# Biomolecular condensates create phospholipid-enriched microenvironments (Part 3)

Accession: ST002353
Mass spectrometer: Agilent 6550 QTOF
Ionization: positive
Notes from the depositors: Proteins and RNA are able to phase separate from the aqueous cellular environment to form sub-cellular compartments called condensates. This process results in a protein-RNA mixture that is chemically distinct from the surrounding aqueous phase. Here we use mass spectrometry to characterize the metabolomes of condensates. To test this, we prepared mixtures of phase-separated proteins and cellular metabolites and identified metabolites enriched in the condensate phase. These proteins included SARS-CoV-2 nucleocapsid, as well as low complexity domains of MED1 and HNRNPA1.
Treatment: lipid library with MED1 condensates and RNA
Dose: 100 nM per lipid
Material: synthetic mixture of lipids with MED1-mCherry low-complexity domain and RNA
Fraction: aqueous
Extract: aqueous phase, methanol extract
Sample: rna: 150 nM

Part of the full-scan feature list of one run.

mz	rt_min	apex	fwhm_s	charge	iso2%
223.207	28.03	3.6e5	31	-	-
203.108	28.03	2.1e5	31	-	-
325.203	28.05	9.1e5	31	-	-
221.119	28.05	7.6e5	31	1	2
251.239	28.05	3.5e5	31	-	-
237.223	28.05	2.2e5	31	1	-
310.204	28.05	2.1e5	31	-	-
322.134	28.05	1.7e5	31	-	-
219.139	28.05	1.4e5	31	-	-
310.237	28.05	1.1e5	31	-	-
59.060	28.05	7.5e4	31	-	-
118.087	28.05	6.2e4	31	-	-
293.177	28.07	1.3e6	31	1	-
225.151	28.07	1.3e6	31	-	-
311.188	28.07	8.8e5	31	-	-
329.098	28.07	8.7e5	31	-	-
237.114	28.07	5.0e5	31	-	-
295.203	28.07	1.2e5	20	-	-
209.118	28.07	1.1e5	31	-	-
265.181	28.07	5.9e4	31	1	-
115.040	28.07	5.0e4	31	-	-
165.092	28.07	4.9e4	31	-	-
292.115	28.13	6.8e4	31	-	-
330.100	28.15	1.0e5	31	1	-
169.087	28.15	7.6e4	31	-	-
307.116	28.16	8.4e6	31	1	2
277.182	28.16	5.2e5	31	1	-
315.082	28.16	2.7e5	31	1	-
235.094	28.16	1.8e5	31	-	-
312.191	28.16	1.7e5	31	-	-
249.109	28.16	7.5e4	31	-	-
252.242	28.16	6.6e4	31	-	-
209.154	28.16	5.4e4	31	-	-
294.103	28.23	2.8e5	31	-	-
326.205	28.23	2.0e5	31	-	-
309.207	28.23	1.9e5	31	-	-
343.112	28.23	1.3e5	31	1	-
209.191	28.23	1.3e5	31	-	-
302.198	28.23	1.1e5	31	-	-
197.155	28.23	9.1e4	31	-	-
238.117	28.23	7.4e4	31	-	-
279.161	28.23	7.1e4	31	-	-
253.145	28.23	6.7e4	31	-	-
224.210	28.23	6.3e4	31	-	-
174.077	28.23	4.4e4	31	-	-
257.176	28.27	6.1e4	31	-	-
321.131	28.30	1.3e6	31	-	-
149.024	28.30	8.4e4	31	-	-
295.104	28.31	5.3e4	31	-	-
255.124	28.31	5.0e4	31	-	-
161.097	28.38	2.3e5	31	-	-
239.164	28.38	7.2e4	31	-	-
293.100	28.40	2.6e6	31	-	-
226.153	28.40	1.8e5	31	-	-
160.061	28.40	4.9e4	31	-	-
149.061	28.40	4.5e4	31	-	-
269.140	28.41	5.3e4	31	-	-
165.056	28.43	4.7e4	31	-	-
209.112	28.48	1.1e5	9	1	-
238.111	28.48	7.6e4	9	-	-
265.174	28.48	5.8e4	9	-	-
160.055	28.48	5.2e4	9	-	-
307.110	28.51	8.5e6	9	1	2
293.094	28.51	2.7e6	9	1	2
321.125	28.51	1.3e6	9	1	-
293.170	28.51	1.3e6	9	1	-
225.144	28.51	1.3e6	9	1	2
325.197	28.51	9.0e5	9	1	3
311.182	28.51	8.8e5	9	1	-
329.091	28.51	8.2e5	9	-	-
221.112	28.51	7.5e5	9	1	-
277.175	28.51	5.2e5	9	1	-
235.164	28.51	3.9e5	9	-	-
223.200	28.51	3.6e5	9	-	-
251.232	28.51	3.5e5	9	1	-
237.216	28.51	2.2e5	9	-	-
310.198	28.51	2.1e5	9	-	-
309.201	28.51	1.9e5	9	-	-
209.185	28.51	1.3e5	9	1	-
295.196	28.51	1.2e5	9	-	-
343.106	28.51	1.2e5	9	-	-
302.191	28.51	1.0e5	9	-	-
310.230	28.51	1.0e5	9	-	-
149.018	28.51	8.8e4	9	-	-
197.148	28.51	8.7e4	9	1	-
249.103	28.51	7.7e4	9	-	-
169.080	28.51	7.3e4	9	-	-
279.154	28.51	7.2e4	9	-	-
239.158	28.51	6.6e4	9	-	-
257.170	28.51	5.9e4	9	1	-
269.134	28.51	5.4e4	9	-	-
209.147	28.51	5.3e4	9	-	-
115.034	28.51	4.6e4	9	-	-
263.231	28.51	4.4e4	9	-	-
237.107	28.53	4.8e5	9	-	-
161.091	28.53	2.3e5	9	-	-
253.138	28.53	6.7e4	9	-	-
291.190	28.53	5.1e4	9	-	-
235.088	28.56	1.8e5	9	1	-
165.049	28.58	4.8e4	9	-	-
